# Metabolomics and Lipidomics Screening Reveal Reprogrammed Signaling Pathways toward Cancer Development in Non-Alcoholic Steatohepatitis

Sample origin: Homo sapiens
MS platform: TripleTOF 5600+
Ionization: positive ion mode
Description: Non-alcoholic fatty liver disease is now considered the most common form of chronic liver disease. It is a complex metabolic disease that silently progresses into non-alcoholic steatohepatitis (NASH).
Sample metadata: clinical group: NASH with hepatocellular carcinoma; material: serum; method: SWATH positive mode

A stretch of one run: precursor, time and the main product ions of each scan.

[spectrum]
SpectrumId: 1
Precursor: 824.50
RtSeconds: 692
m/z	rel. int.
187.142	112
215.140	112
328.217	215
343.207	999
344.219	124
427.288	193
470.265	139
491.208	120
702.109	123
802.464	121
803.414	170
807.344	153
809.306	116
817.430	128
818.421	111
818.492	145
819.452	155
821.381	139

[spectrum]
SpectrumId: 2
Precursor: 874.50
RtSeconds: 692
m/z	rel. int.
414.301	818
415.299	311
432.312	285
470.260	419
606.193	513
851.645	503
851.778	295
852.813	399
853.536	356
854.009	594
854.412	530
854.860	354
857.539	297
858.406	460
862.505	999
865.510	476
871.336	360
872.489	357

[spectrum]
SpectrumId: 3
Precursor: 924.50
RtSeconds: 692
m/z	rel. int.
414.303	451
415.305	430
900.439	432
900.648	999
900.740	363
901.655	448
902.650	463
904.947	498
905.141	532
905.383	432
908.936	500
909.318	385
909.577	350
911.415	631
912.931	366
913.217	367
913.998	352
922.087	368

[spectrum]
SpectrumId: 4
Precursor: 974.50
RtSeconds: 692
m/z	rel. int.
414.301	400
415.305	137
899.635	999
900.639	621
901.639	300
951.229	120
956.942	220
957.113	121
957.369	120
960.905	132
961.281	137
963.535	121
963.678	121
964.367	121
964.578	154
965.434	138
966.592	150
967.900	122

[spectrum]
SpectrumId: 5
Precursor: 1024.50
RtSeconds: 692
m/z	rel. int.
328.220	178
343.211	999
344.217	186
427.291	158
802.485	244
995.537	194
1001.042	210
1001.310	170
1001.408	295
1002.822	217
1005.357	186
1005.830	227
1012.471	180
1013.802	187
1015.562	156
1015.790	171
1020.961	165
1021.568	359

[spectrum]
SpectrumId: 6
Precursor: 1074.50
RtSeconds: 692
m/z	rel. int.
470.266	380
899.633	999
900.637	487
979.587	444
1050.473	371
1054.284	413
1054.537	520
1057.766	797
1058.026	612
1058.277	948
1058.535	543
1058.798	739
1059.029	583
1059.542	563
1063.784	482
1068.024	484
1068.273	381
1068.528	504

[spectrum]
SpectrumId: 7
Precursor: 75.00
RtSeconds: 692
m/z	rel. int.
53.000	184
53.040	79
55.055	27
56.049	107
59.048	999
60.080	83
61.029	211
63.022	28
65.037	22
69.043	277
70.062	90
71.051	30
72.080	61

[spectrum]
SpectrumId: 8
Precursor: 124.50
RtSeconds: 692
m/z	rel. int.
55.053	101
58.066	568
59.048	252
59.072	137
65.039	143
67.037	91
72.079	79
73.064	104
91.054	62
93.053	67
108.078	87
109.014	68
109.073	73
117.071	62
118.088	999
119.089	82
121.029	191
122.098	77

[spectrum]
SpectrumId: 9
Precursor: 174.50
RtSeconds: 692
m/z	rel. int.
84.958	343
93.067	431
105.067	391
107.048	316
117.071	376
128.060	394
130.070	273
133.060	453
135.045	558
135.104	329
149.022	999
159.078	371
162.109	500
163.035	376
165.121	278
168.088	280
170.098	368
171.149	342

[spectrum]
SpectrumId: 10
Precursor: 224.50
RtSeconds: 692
m/z	rel. int.
55.054	241
69.071	247
81.070	202
91.057	245
93.070	208
121.030	217
128.064	233
131.084	216
133.097	202
149.024	999
159.067	294
167.068	198
179.995	282
195.101	202
205.160	589
209.103	190
214.092	218
217.106	253

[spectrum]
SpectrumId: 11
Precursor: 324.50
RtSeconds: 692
m/z	rel. int.
85.029	251
201.101	118
229.096	647
240.086	149
243.159	203
255.112	526
256.115	130
275.104	541
276.106	108
283.109	257
284.108	106
289.117	113
301.134	134
302.233	999
303.237	176
307.130	564
315.131	510
316.139	113

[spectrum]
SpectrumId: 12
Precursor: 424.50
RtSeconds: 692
m/z	rel. int.
147.117	59
149.133	52
158.082	76
159.117	56
161.133	65
175.148	58
177.127	49
201.165	63
213.163	51
215.181	84
252.158	52
321.260	240
322.262	80
339.269	317
340.273	120
414.301	999
415.306	414
416.307	79

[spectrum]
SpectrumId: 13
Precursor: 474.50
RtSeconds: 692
m/z	rel. int.
295.106	100
340.276	126
341.019	344
342.021	128
369.120	112
414.301	401
415.304	690
416.304	164
429.091	185
445.121	308
447.118	118
454.297	947
455.296	249
464.285	189
467.173	109
470.268	999
471.267	362
472.271	179

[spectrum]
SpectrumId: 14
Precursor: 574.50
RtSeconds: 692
m/z	rel. int.
158.911	359
414.301	427
454.292	305
455.288	189
470.267	999
471.271	322
552.256	141
554.278	189
555.258	870
556.264	276
557.273	320
559.482	177
560.246	173
565.318	169
566.296	160
567.197	156
569.252	184
569.323	134

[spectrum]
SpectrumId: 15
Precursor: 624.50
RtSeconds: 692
m/z	rel. int.
174.886	299
212.840	185
355.072	260
355.264	204
357.184	364
373.273	268
605.331	791
606.192	999
606.344	290
607.194	311
607.341	651
608.192	264
608.343	261
609.345	191
610.190	455
611.183	311
612.189	280
613.193	205

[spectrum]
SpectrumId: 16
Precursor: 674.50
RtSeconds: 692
m/z	rel. int.
341.019	297
429.089	450
628.165	356
630.185	344
644.136	335
646.138	359
647.191	289
648.224	361
653.276	386
657.208	339
661.309	511
663.308	681
664.337	378
666.306	305
667.310	999
668.342	537
669.396	416
672.358	416

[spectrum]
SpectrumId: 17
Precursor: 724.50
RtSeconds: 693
m/z	rel. int.
212.846	326
702.113	616
704.181	353
705.117	402
706.100	332
706.379	320
707.340	416
708.138	354
708.326	331
709.346	320
711.358	999
712.380	559
713.372	667
718.067	322
719.224	634
719.382	308
721.208	971
722.202	345

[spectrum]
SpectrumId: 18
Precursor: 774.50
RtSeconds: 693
m/z	rel. int.
644.144	340
754.455	164
755.377	999
756.384	316
757.363	324
757.449	150
758.206	225
758.412	218
759.222	151
759.356	194
760.401	301
762.060	385
762.366	150
765.354	189
767.224	189
769.394	220
772.297	182
772.430	251

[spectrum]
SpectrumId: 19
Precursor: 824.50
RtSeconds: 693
m/z	rel. int.
215.136	182
328.225	206
343.208	999
344.217	184
414.301	248
470.263	223
568.242	163
704.377	146
802.469	266
808.309	145
808.485	157
809.328	230
811.317	140
816.457	145
817.198	170
817.405	214
818.470	257
819.478	208

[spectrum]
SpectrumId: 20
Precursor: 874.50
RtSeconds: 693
m/z	rel. int.
414.300	999
415.302	324
432.309	260
450.325	147
470.268	180
577.522	346
579.535	194
852.514	162
853.292	196
856.587	168
857.827	156
859.429	186
861.454	187
862.507	254
863.513	231
868.437	175
871.513	146
872.547	181

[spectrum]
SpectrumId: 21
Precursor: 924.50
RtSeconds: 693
m/z	rel. int.
414.301	389
415.300	429
470.267	382
778.040	286
831.455	324
900.642	999
901.644	500
903.497	295
904.461	354
904.808	439
905.492	353
906.270	351
909.954	472
911.591	354
911.926	398
917.328	297
920.369	281
921.624	341

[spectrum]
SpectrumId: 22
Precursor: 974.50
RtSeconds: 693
m/z	rel. int.
414.304	316
415.304	112
432.315	144
450.315	119
899.628	999
900.648	348
901.649	224
948.970	98
952.137	127
953.735	107
954.383	99
957.368	106
958.349	147
961.457	99
961.649	115
963.394	120
964.331	91
965.561	103

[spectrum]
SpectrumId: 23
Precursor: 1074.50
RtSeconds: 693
m/z	rel. int.
470.265	567
899.632	999
900.643	635
979.591	861
980.605	448
1054.042	296
1054.289	341
1057.789	465
1058.035	595
1058.292	528
1058.556	394
1058.797	536
1059.044	444
1059.303	315
1059.538	759
1060.536	464
1063.531	374
1068.551	356

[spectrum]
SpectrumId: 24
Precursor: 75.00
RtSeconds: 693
m/z	rel. int.
53.002	125
53.037	118
55.055	70
59.049	999
60.046	56
60.080	60
61.030	69
69.046	147
70.065	44
72.084	25
73.065	25

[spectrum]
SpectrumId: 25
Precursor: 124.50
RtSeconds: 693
m/z	rel. int.
55.055	125
58.065	343
59.050	355
59.074	195
65.039	181
72.081	168
73.065	131
77.040	91
91.056	120
93.051	86
103.057	100
107.077	111
108.077	150
118.087	999
119.088	124
121.031	183
121.081	108
122.099	80

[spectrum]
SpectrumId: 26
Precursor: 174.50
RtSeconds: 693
m/z	rel. int.
109.106	320
120.080	233
121.031	278
123.117	330
128.065	252
131.086	509
133.066	391
135.044	445
136.089	260
149.025	999
151.116	247
156.087	331
158.096	265
162.115	419
163.037	352
164.051	243
165.061	299
170.094	442

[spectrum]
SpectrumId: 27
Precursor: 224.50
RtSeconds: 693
m/z	rel. int.
91.054	187
93.070	243
145.102	172
149.023	990
159.064	308
161.130	186
165.059	204
167.069	216
177.127	180
179.996	218
191.110	208
195.122	173
205.157	999
206.163	222
207.165	234
208.134	174
217.106	234
220.179	569

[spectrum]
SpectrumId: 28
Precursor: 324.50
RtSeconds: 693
m/z	rel. int.
85.027	306
227.119	135
229.098	610
240.090	275
241.097	144
243.156	199
255.112	697
256.115	118
275.100	635
283.106	556
301.145	132
302.231	999
303.234	246
307.126	441
308.124	118
314.232	133
315.131	680
316.132	118

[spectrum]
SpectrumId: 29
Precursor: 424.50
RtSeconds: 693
m/z	rel. int.
76.040	43
133.102	40
147.116	54
149.133	40
158.082	62
161.132	55
175.147	63
201.164	64
213.164	50
215.179	58
252.163	39
321.258	239
322.262	69
339.270	340
340.272	108
414.301	999
415.307	444
416.308	114

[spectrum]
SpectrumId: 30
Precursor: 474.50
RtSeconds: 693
m/z	rel. int.
147.066	141
322.260	104
341.017	338
342.020	158
414.302	621
415.305	861
416.308	233
429.087	228
430.093	139
445.118	326
446.128	191
454.294	861
455.295	216
461.199	117
469.197	109
470.268	999
471.270	506
472.271	162

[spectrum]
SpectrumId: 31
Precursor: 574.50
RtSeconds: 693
m/z	rel. int.
158.910	175
355.262	156
414.300	292
415.304	106
449.335	129
454.287	259
470.262	999
471.265	228
472.265	126
553.242	157
553.453	130
555.254	871
556.261	222
557.248	133
559.470	137
567.272	134
569.270	114
571.091	128

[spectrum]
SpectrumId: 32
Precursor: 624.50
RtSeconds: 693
m/z	rel. int.
174.885	362
355.068	352
355.259	210
357.181	312
358.183	184
373.270	332
604.348	154
605.332	860
606.188	999
606.335	326
607.188	380
607.336	637
608.194	292
608.362	315
610.183	642
611.183	268
612.179	304
619.477	216

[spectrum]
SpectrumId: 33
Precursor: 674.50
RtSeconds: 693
m/z	rel. int.
429.095	373
629.232	290
630.265	289
644.144	503
647.229	329
654.351	318
657.235	545
659.207	402
661.257	509
663.238	356
663.311	999
664.295	655
665.250	571
665.316	298
666.299	332
667.331	705
669.346	550
671.225	322

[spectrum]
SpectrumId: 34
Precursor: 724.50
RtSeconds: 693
m/z	rel. int.
515.099	322
644.135	372
701.227	236
703.114	243
703.209	257
705.227	271
707.355	336
709.351	324
711.266	330
711.363	617
712.361	279
713.369	232
717.225	359
717.365	285
719.239	233
720.078	326
721.200	999
722.208	449

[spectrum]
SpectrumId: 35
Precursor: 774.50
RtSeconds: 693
m/z	rel. int.
414.298	173
644.143	246
646.126	147
718.083	143
751.351	159
755.369	999
756.380	287
757.379	428
758.203	194
759.217	160
760.066	187
760.237	227
764.065	160
764.219	173
765.184	147
765.387	173
766.097	287
767.367	161

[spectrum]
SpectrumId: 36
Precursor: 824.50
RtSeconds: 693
m/z	rel. int.
215.139	274
328.222	304
343.211	999
344.214	405
427.303	249
644.145	250
803.419	247
804.450	210
812.437	203
813.391	351
818.478	369
819.290	187

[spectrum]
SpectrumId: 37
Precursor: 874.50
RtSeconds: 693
m/z	rel. int.
414.304	999
415.304	236
432.311	480
450.326	302
470.267	175
577.523	176
851.962	280
852.459	185
857.560	171
860.516	165
861.521	172
862.500	440
863.503	209
865.986	172
868.964	253
869.937	210
870.127	224
870.957	187

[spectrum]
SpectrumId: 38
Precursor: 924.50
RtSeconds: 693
m/z	rel. int.
414.300	584
415.307	375
605.560	304
900.645	999
901.642	840
902.678	594
903.916	296
904.369	308
906.309	275
909.381	332
909.921	406
911.455	276
913.378	278
914.476	340
915.411	298
918.243	277
919.535	332
921.424	277

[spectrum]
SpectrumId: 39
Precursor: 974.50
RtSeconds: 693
m/z	rel. int.
414.296	442
415.301	157
432.307	196
433.315	126
450.317	206
881.626	118
899.633	999
900.636	782
901.633	275
939.258	117
957.246	127
960.212	118
962.463	164
965.230	187
966.673	145
968.176	160
968.997	155
969.931	124

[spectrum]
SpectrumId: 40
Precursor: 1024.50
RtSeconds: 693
m/z	rel. int.
328.223	175
343.209	999
344.210	323
470.264	260
703.414	170
1001.897	201
1004.127	203
1004.751	236
1005.165	211
1006.521	329
1007.382	245
1007.621	185
1009.547	253
1013.256	236
1014.589	220
1016.450	195
1017.609	170
1019.525	287

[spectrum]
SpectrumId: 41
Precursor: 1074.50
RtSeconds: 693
m/z	rel. int.
414.307	309
470.262	500
899.637	997
900.635	607
979.595	999
980.598	534
981.594	230
1057.531	234
1057.770	451
1058.036	381
1058.290	523
1058.541	610
1058.788	436
1059.557	726
1060.554	234
1064.300	284
1068.040	240
1068.292	300

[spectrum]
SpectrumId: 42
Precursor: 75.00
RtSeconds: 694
m/z	rel. int.
53.003	296
53.040	75
55.053	94
56.050	30
59.049	999
60.053	81
60.082	55
61.027	31
61.041	99
67.053	26
69.044	278
72.046	27

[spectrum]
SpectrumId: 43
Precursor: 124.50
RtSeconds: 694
m/z	rel. int.
53.039	86
55.055	84
58.066	446
59.050	413
59.074	181
65.039	223
70.065	84
72.080	90
73.065	122
77.040	126
79.054	99
91.053	125
93.058	119
113.109	100
115.055	93
118.087	999
119.091	152
122.098	173

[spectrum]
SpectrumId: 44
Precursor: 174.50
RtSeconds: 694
m/z	rel. int.
81.069	309
84.960	438
91.056	548
93.071	373
105.072	407
107.049	308
107.085	320
117.066	358
121.099	338
128.062	524
130.066	528
133.065	497
135.044	630
149.022	999
158.100	390
162.113	577
163.037	452
171.143	403

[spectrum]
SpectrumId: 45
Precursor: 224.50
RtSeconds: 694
m/z	rel. int.
105.071	220
121.062	192
145.101	228
149.020	999
155.069	224
159.065	367
165.054	191
167.072	285
177.052	178
177.129	252
179.989	296
205.129	192
205.159	828
207.156	339
214.187	232
217.108	211
219.171	349
220.177	266

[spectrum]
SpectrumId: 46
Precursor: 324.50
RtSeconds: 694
m/z	rel. int.
85.028	280
212.099	188
215.114	194
227.118	195
229.099	620
240.091	235
241.098	176
243.158	183
255.115	999
256.119	168
275.105	555
283.111	630
284.109	186
289.121	261
302.237	868
307.131	279
315.136	801
317.132	158

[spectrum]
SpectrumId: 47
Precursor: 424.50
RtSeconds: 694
m/z	rel. int.
76.039	50
135.116	41
147.117	50
158.083	77
159.115	43
161.133	59
175.148	52
177.127	39
201.166	57
215.182	60
225.163	40
321.260	235
322.264	77
339.269	321
340.275	132
414.301	999
415.306	511
416.307	116

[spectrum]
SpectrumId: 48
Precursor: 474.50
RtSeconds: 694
m/z	rel. int.
307.188	96
340.271	114
341.015	262
414.301	504
415.304	581
416.308	171
429.088	211
445.116	236
446.119	103
447.110	110
454.291	877
455.292	313
464.283	103
467.186	124
470.266	999
471.126	110
471.269	353
472.270	235

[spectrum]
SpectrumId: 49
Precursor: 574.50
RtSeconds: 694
m/z	rel. int.
158.911	144
379.226	107
414.301	572
415.300	175
432.310	115
449.340	114
454.294	309
470.269	999
471.271	462
472.265	105
473.266	85
554.263	179
555.250	527
556.260	141
561.483	93
563.294	122
564.358	75
567.300	79

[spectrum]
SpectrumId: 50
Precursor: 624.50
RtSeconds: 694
m/z	rel. int.
174.886	302
355.069	245
355.264	127
357.184	198
373.277	163
605.339	564
606.190	999
606.336	275
607.196	288
607.340	363
608.194	272
608.353	127
609.377	147
610.185	449
611.187	248
612.188	179
613.192	117
617.456	101

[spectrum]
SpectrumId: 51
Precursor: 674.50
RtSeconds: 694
m/z	rel. int.
429.084	356
628.161	335
629.224	368
644.134	590
646.146	492
647.243	526
649.255	329
651.176	416
653.323	419
655.323	396
657.242	431
661.349	421
662.281	420
663.302	578
664.333	610
665.300	601
667.326	999
668.347	444

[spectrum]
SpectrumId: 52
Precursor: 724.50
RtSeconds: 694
m/z	rel. int.
212.842	291
215.124	271
515.109	531
699.417	267
701.220	397
702.106	399
704.105	480
705.233	300
711.348	999
712.368	572
713.338	403
713.404	300
715.242	280
715.359	292
718.071	342
719.267	342
721.211	881
722.216	597

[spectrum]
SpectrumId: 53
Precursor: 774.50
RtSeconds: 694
m/z	rel. int.
414.295	234
547.304	184
644.141	345
752.340	294
755.382	999
756.387	680
757.345	296
757.428	404
758.213	326
759.215	394
760.218	584
761.194	247
761.257	217
762.474	217
765.223	236
766.639	278
767.939	299
768.420	239

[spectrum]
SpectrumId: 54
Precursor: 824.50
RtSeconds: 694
m/z	rel. int.
215.140	262
343.210	999
344.220	185
414.305	363
427.290	220
432.321	244
470.259	410
644.148	361
645.113	197
703.111	198
798.462	211
802.471	362
803.376	282
806.392	192
818.296	306

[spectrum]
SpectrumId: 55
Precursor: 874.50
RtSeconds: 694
m/z	rel. int.
414.298	999
432.310	495
450.323	293
470.264	212
606.188	152
644.148	145
839.427	215
851.957	180
852.517	197
852.957	148
853.360	186
853.837	180
859.405	162
862.515	299
863.351	193
868.526	199
869.557	145
870.926	163

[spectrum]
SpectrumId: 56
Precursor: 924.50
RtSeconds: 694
m/z	rel. int.
414.298	268
415.298	293
470.262	268
644.142	460
900.645	999
901.663	345
903.608	247
904.475	223
906.578	457
907.459	271
909.935	655
914.411	261
914.594	235
917.547	261
918.149	397
920.556	286
921.367	410
922.017	286

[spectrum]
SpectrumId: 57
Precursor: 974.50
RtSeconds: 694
m/z	rel. int.
414.297	431
415.303	123
432.313	189
450.316	111
881.615	102
899.636	999
900.625	563
901.644	146
937.526	140
952.356	154
953.504	114
955.048	122
957.376	103
963.932	99
968.189	115
970.264	127
971.856	111
972.321	103

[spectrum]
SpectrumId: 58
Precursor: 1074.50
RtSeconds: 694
m/z	rel. int.
470.263	573
899.635	850
900.637	714
979.591	999
980.598	511
1054.546	304
1056.813	316
1057.789	513
1058.037	470
1058.290	588
1058.544	293
1058.786	260
1059.045	345
1059.308	300
1059.550	759
1060.560	531
1063.803	265
1068.541	272

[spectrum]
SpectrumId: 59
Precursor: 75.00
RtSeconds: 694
m/z	rel. int.
50.014	36
51.023	31
53.000	74
53.037	48
54.004	43
56.050	65
58.067	57
58.993	69
59.048	999
60.052	160
60.079	62
61.026	125
62.014	68
65.040	23
67.053	24
69.043	261
70.065	24
72.078	49

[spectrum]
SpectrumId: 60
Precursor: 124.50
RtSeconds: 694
m/z	rel. int.
55.055	119
58.065	503
59.049	429
59.073	130
65.038	165
67.055	157
72.081	158
73.064	132
91.055	98
92.047	74
93.038	98
100.077	77
103.061	78
109.077	121
118.086	999
119.089	135
121.032	297
122.096	113

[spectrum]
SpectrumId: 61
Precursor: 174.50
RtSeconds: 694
m/z	rel. int.
84.958	545
89.058	453
91.053	471
93.063	776
107.046	365
107.083	511
116.059	379
133.096	454
135.042	770
135.101	459
143.082	371
149.021	999
162.105	609
163.119	558
165.091	399
169.079	440
170.096	495
171.145	350

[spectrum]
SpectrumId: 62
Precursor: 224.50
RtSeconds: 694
m/z	rel. int.
73.064	233
93.069	251
133.098	191
135.115	202
149.021	812
151.075	223
159.064	304
161.131	201
165.056	254
167.071	210
179.995	201
203.147	191
205.158	999
207.161	307
214.096	185
215.150	248
217.106	262
220.181	329

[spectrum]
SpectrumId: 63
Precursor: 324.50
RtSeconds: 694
m/z	rel. int.
85.028	260
212.095	149
227.120	265
229.098	674
240.092	260
241.098	193
243.160	250
255.114	999
256.118	239
275.104	580
283.109	686
284.113	184
289.119	195
302.235	979
303.235	212
307.128	444
315.136	996
316.142	178

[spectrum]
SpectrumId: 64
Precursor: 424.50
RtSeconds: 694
m/z	rel. int.
76.038	64
133.099	53
145.099	52
147.115	63
149.131	50
158.079	59
159.115	59
161.130	62
175.146	63
201.163	65
215.179	69
321.257	260
322.256	92
339.266	329
340.270	101
414.298	999
415.302	368
416.309	75

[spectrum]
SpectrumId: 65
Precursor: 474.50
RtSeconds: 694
m/z	rel. int.
147.064	86
339.267	68
340.274	69
341.020	235
343.015	67
414.301	338
415.303	499
416.308	98
429.092	161
433.309	69
445.122	168
446.121	70
454.293	686
455.300	228
470.268	999
471.146	89
471.269	362
472.267	148

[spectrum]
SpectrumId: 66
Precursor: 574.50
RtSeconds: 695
m/z	rel. int.
158.913	310
414.304	201
454.300	193
470.266	762
471.270	232
473.276	128
551.224	235
553.221	132
554.253	155
555.259	999
556.269	272
557.249	171
559.471	165
561.271	126
563.298	173
566.279	160
567.261	128
569.265	243

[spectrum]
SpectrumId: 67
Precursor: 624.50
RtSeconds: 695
m/z	rel. int.
174.885	360
212.841	135
355.068	221
355.264	149
357.181	197
605.330	666
606.189	999
606.338	225
607.190	342
607.337	450
608.186	230
609.349	138
610.184	399
611.182	199
612.182	235
613.181	131
613.315	142
619.486	129

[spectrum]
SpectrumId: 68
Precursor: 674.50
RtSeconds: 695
m/z	rel. int.
333.144	331
429.091	282
461.156	407
529.208	410
628.170	360
629.236	464
648.244	441
650.149	308
651.306	319
653.325	493
657.245	525
657.331	318
663.293	999
664.323	526
665.351	350
667.325	929
668.313	361
669.313	616

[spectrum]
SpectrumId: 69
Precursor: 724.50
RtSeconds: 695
m/z	rel. int.
369.148	175
515.103	413
702.102	441
703.106	158
704.097	300
705.238	230
707.232	166
707.351	182
709.350	271
711.359	432
712.364	236
713.335	242
715.390	272
718.075	285
718.302	154
721.206	999
722.205	364
722.408	190

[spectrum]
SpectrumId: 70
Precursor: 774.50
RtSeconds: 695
m/z	rel. int.
646.151	423
751.289	259
751.352	227
752.165	280
754.403	310
755.385	999
756.392	365
757.401	384
757.956	227
759.225	260
759.327	228
760.072	260
762.066	447
762.249	271
764.149	312
764.412	386
765.096	304
771.405	242

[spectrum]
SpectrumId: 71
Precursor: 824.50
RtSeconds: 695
m/z	rel. int.
215.138	313
328.222	253
343.209	999
344.215	229
414.299	343
427.296	297
470.270	589
644.151	281
801.394	233
805.396	532
812.075	397
812.548	234
813.437	304
813.989	292
814.389	303
815.361	270
818.456	282
819.460	318

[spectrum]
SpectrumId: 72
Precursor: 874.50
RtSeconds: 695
m/z	rel. int.
414.300	999
415.305	246
432.308	462
450.322	137
850.837	189
851.447	242
851.963	160
854.433	267
855.587	169
859.433	175
860.136	160
860.424	195
861.450	166
863.504	142
865.393	137
868.346	166
872.220	136
872.750	132

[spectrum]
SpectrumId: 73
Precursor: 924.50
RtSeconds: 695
m/z	rel. int.
414.300	284
415.303	294
900.628	999
901.482	214
901.642	361
902.559	137
905.467	144
906.511	223
907.954	266
908.087	143
909.905	174
911.452	172
912.433	145
912.783	144
917.217	144
918.956	144
921.339	328
922.031	246

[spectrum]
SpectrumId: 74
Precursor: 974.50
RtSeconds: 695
m/z	rel. int.
414.299	426
432.314	198
450.326	126
899.642	999
900.632	529
901.634	119
951.226	127
953.302	174
953.492	127
954.496	126
957.230	131
960.968	139
962.338	119
965.556	119
966.919	114
967.444	119
969.382	140
969.890	119
